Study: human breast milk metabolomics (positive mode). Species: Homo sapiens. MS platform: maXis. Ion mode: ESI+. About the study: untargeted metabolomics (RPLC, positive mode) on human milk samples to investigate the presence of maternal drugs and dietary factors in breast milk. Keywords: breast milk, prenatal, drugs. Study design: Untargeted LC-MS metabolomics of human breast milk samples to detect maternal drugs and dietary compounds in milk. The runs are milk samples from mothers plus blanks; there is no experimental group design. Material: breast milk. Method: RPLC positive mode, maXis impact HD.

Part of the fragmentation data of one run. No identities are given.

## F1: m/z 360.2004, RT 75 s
strong (>30%): 102.092 145.050 159.027
medium (5-30%): 91.042 103.096 109.027 123.117 128.109 97.027 127.040 85.027 101.022 163.064 106.040 99.042 104.094 105.037 86.092 115.041 167.849 331.282 102.028 216.955 331.217 65.939 203.049 296.879 81.070 129.106 160.030 191.057 85.884 63.968 299.158 83.027 156.102

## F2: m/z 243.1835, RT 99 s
strong (>30%): 102.091
medium (5-30%): 123.117 84.081 124.122 128.107 184.170 81.073
weak (<5%): 103.095 82.073 108.093 79.054

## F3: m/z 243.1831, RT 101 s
strong (>30%): 102.091 123.117
medium (5-30%): 128.107 81.070 124.118 84.081 103.094
weak (<5%): 184.168 95.085

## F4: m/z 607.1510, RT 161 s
strong (>30%): 301.074
medium (5-30%): 302.072 303.066 129.104 130.099 277.069 208.009 351.047 474.822 187.037 304.071 361.993 443.899 165.843 245.959 229.111 301.215 498.975 169.136 529.018 379.023 441.039 541.852 244.095 276.159 330.074 352.984 584.321 82.942 459.901 514.052 583.365 164.931 272.134 279.084 339.960

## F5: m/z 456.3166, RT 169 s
strong (>30%): 182.049 208.028
medium (5-30%): 327.084 227.165 251.990 209.032 219.112 290.875 181.120 79.923 183.056 184.085 212.096 399.195 192.108 220.908 353.066 165.023 190.034 215.027 149.135 104.104 270.196 398.219 196.935 399.267 409.174 395.914 368.966 387.193 398.937 410.277 134.042 145.101 195.112 201.125

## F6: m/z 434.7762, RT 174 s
strong (>30%): 202.109
medium (5-30%): 123.117 102.093 284.183 145.051 203.114 228.128 373.202 103.096 150.981 406.296 128.110 172.096 220.135 320.948 124.120 229.144 309.863 431.267 146.058 300.050 66.032 84.077 147.084 184.128 129.095 227.102 99.044 355.847 386.259 302.921 130.086 162.084 64.035 428.810 195.090

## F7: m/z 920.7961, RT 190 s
strong (>30%): 212.099 652.417 319.171 571.918 437.103 799.720 321.924 182.092 674.778 503.243 820.637 896.657 158.057 262.073 779.971 825.199 204.079 531.293 175.116 742.948 286.142 738.825 780.021 201.097 427.136 658.159 158.966 378.207 693.328 898.253 550.180 642.911 587.338 596.789 760.744 767.893

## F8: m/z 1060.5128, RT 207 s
strong (>30%): 1060.513 157.110 183.148 133.061 1035.768 793.750 1036.263 264.103 864.127
medium (5-30%): 794.091 1056.254 863.797 863.474 1056.776 826.123 1036.081 321.119 189.070 787.741 788.104 1035.531 1036.014 1036.522 813.745 314.129 827.114 805.109 1036.329 859.148 550.316 87.057 209.063 621.372 851.590 113.077 814.738

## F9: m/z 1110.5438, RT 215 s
strong (>30%): 286.176
medium (5-30%): 183.149 211.145 287.177 219.112 212.146 330.139 129.101 385.249 478.204 120.081 189.122 795.695 156.007 1031.001 1062.469 140.069 182.095 269.142 656.231 173.133 197.125 1008.801 168.984 191.119 771.666 774.030 880.399 449.203 787.607 962.475 240.135 753.295 1097.911 104.068 82.942

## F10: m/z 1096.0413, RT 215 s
strong (>30%): 228.170 211.145 229.170
medium (5-30%): 183.150 86.092 850.290 1053.482 922.720 1038.989 567.293 184.164 744.401 926.467 259.089 512.210 788.679 219.111 327.236 851.299 784.408 1096.028 166.199 328.243 1009.856 627.327 120.079 539.254 622.026 679.315 810.929 872.436 876.180 1010.008 442.209 311.085 348.135

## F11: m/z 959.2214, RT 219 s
strong (>30%): 286.176
medium (5-30%): 211.143 183.148 287.180 184.150 189.125 382.161 143.120 673.319 365.098 111.069 252.140 616.693 557.525 758.695 87.060 385.240 672.617 187.108 152.038 244.098 386.248 447.261 858.901
weak (<5%): 365.210 729.353 228.176 302.178 807.350 765.357 751.349 153.067 242.077 401.243 859.958 939.461

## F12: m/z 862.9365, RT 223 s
strong (>30%): 228.171 183.149 211.143 157.133 229.173
medium (5-30%): 185.128 129.102 86.095 521.780 227.064 125.977 673.324 680.805 199.072 327.240 197.126 614.316 299.212 634.332 244.095 259.100 816.431 298.130 604.267 142.053 241.139 815.427 672.318 513.269 116.969 428.210 839.860 180.105 313.186 182.082 358.187
